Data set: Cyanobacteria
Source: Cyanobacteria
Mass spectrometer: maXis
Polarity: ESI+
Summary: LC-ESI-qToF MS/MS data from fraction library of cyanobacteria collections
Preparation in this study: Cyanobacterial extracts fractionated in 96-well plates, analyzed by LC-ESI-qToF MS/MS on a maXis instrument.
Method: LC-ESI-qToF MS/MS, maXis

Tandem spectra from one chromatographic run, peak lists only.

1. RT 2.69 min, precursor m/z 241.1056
mz, int
89.0017, 8.2
125.1325, 8.1
136.1084, 8.8
155.0423, 8.5
158.0425, 9.1
161.0462, 11.6
162.9733, 82.3
163.9726, 8.4
179.0668, 8.4
180.9829, 22.5
191.0368, 8.4
198.0617, 8.4
213.0865, 12.1
223.0992, 8.5
234.0858, 9.5
239.0892, 35.4
239.1249, 19.8
241.1055, 100.0

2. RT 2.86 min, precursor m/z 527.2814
mz, int
119.9778, 11.3
184.8578, 9.6
195.9808, 9.6
208.9764, 9.6
258.1135, 9.9
281.1383, 10.8
308.2065, 10.1
332.1194, 11.7
352.1559, 12.0
380.1072, 9.9
456.4899, 11.7
460.9736, 9.7
471.1552, 9.6
477.0610, 10.1
479.2497, 15.3
525.2120, 19.7
525.2729, 17.4
527.2798, 100.0

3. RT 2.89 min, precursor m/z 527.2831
mz, int
139.1104, 10.1
158.0877, 10.1
179.1051, 13.5
199.1274, 11.2
201.0500, 9.7
299.1454, 13.9
311.1480, 18.4
312.1212, 9.9
339.1461, 10.3
349.0595, 10.4
374.2329, 9.9
382.1624, 9.9
395.1993, 14.7
451.2173, 10.3
453.1796, 10.6
525.2599, 24.4
525.3196, 14.7
527.2799, 100.0

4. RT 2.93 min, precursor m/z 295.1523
mz, int
137.0270, 9.5
160.1328, 29.9
183.1399, 8.9
201.1600, 9.0
209.0708, 8.7
211.0383, 8.6
221.1152, 8.9
223.0930, 9.5
233.1127, 10.6
247.0575, 9.0
252.0748, 8.7
263.1252, 18.1
265.1075, 10.6
285.1075, 9.3
293.0989, 16.9
293.1350, 18.9
293.2451, 23.1
295.1513, 100.0

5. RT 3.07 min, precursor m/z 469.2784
mz, int
153.0576, 9.1
227.0995, 8.8
267.0875, 8.2
271.0961, 7.4
337.1294, 6.5
337.2523, 7.7
351.1157, 6.6
353.1160, 6.1
369.1530, 6.1
399.2359, 6.1
412.2846, 15.3
413.2891, 10.3
430.2972, 18.2
431.3043, 6.4
448.3026, 8.9
467.2272, 20.4
467.2598, 25.1
469.2779, 100.0

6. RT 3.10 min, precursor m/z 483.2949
mz, int
167.0678, 5.9
177.0232, 4.8
177.1318, 5.1
209.1058, 4.9
235.0964, 8.4
257.0595, 4.6
266.0674, 5.1
293.1319, 5.4
295.1537, 6.3
309.1278, 6.4
335.1777, 5.4
342.1488, 5.0
349.1671, 5.3
381.1882, 4.7
409.2182, 5.6
481.2393, 19.6
481.2759, 61.0
483.2925, 100.0

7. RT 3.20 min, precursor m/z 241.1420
mz, int
131.0850, 9.1
147.1251, 8.1
149.9652, 7.8
162.9751, 20.3
163.1089, 9.9
170.0269, 7.7
170.9155, 7.6
180.9832, 9.6
181.1227, 29.0
187.0202, 12.2
197.0853, 7.7
198.0531, 8.9
203.1039, 100.0
207.0331, 7.7
217.0147, 8.0
219.0510, 7.8
221.1204, 8.1
241.1416, 48.3

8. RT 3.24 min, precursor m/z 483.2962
mz, int
157.0157, 2.0
179.0675, 2.4
181.0805, 2.7
239.1045, 2.1
281.1351, 5.6
293.1757, 2.1
295.1177, 3.1
325.1677, 2.6
335.1830, 2.5
339.1396, 4.0
340.1421, 2.3
379.2042, 2.3
381.1888, 3.7
384.1715, 3.0
391.1663, 2.6
481.2381, 12.5
481.2758, 11.1
483.2945, 100.0

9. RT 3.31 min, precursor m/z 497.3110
mz, int
153.0533, 12.1
167.0687, 15.9
209.0221, 11.9
233.1214, 11.5
255.0897, 10.0
333.3240, 10.1
353.1199, 18.5
363.1705, 14.5
365.1178, 10.5
367.0909, 11.4
367.1425, 13.3
393.1903, 16.1
397.1531, 10.7
418.8831, 12.8
494.2368, 11.4
495.2057, 34.4
495.2902, 100.0
497.3084, 89.0

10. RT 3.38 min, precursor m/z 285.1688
mz, int
113.0596, 4.5
155.1812, 3.8
183.0279, 3.3
187.0477, 3.3
193.0610, 3.4
193.0969, 3.6
200.0748, 3.6
200.9088, 3.4
203.0904, 6.5
204.0924, 3.7
205.0851, 3.5
207.1347, 4.7
209.1122, 8.6
215.0990, 3.3
255.9121, 3.4
257.0977, 3.4
283.1549, 7.7
285.1678, 100.0

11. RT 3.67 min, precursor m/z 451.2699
mz, int
112.1388, 8.7
142.0453, 9.4
167.0842, 9.9
181.0778, 8.4
248.1029, 8.4
258.1035, 10.0
273.1682, 9.2
289.9241, 9.0
310.0709, 8.9
349.1589, 11.1
373.2744, 8.4
391.8900, 8.9
407.2275, 9.0
412.1334, 8.4
431.2155, 9.0
448.2767, 13.1
449.2221, 9.2
451.2676, 100.0

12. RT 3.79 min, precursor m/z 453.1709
mz, int
137.0939, 5.8
167.0733, 5.7
197.0650, 5.8
210.0526, 6.1
229.1544, 6.5
240.0965, 5.4
296.0988, 5.6
327.9747, 6.0
341.1945, 5.9
349.1581, 8.6
359.3492, 5.4
403.2094, 9.8
411.0379, 6.3
417.2785, 6.3
437.2142, 5.8
443.1720, 5.7
451.2668, 46.2
453.1660, 100.0
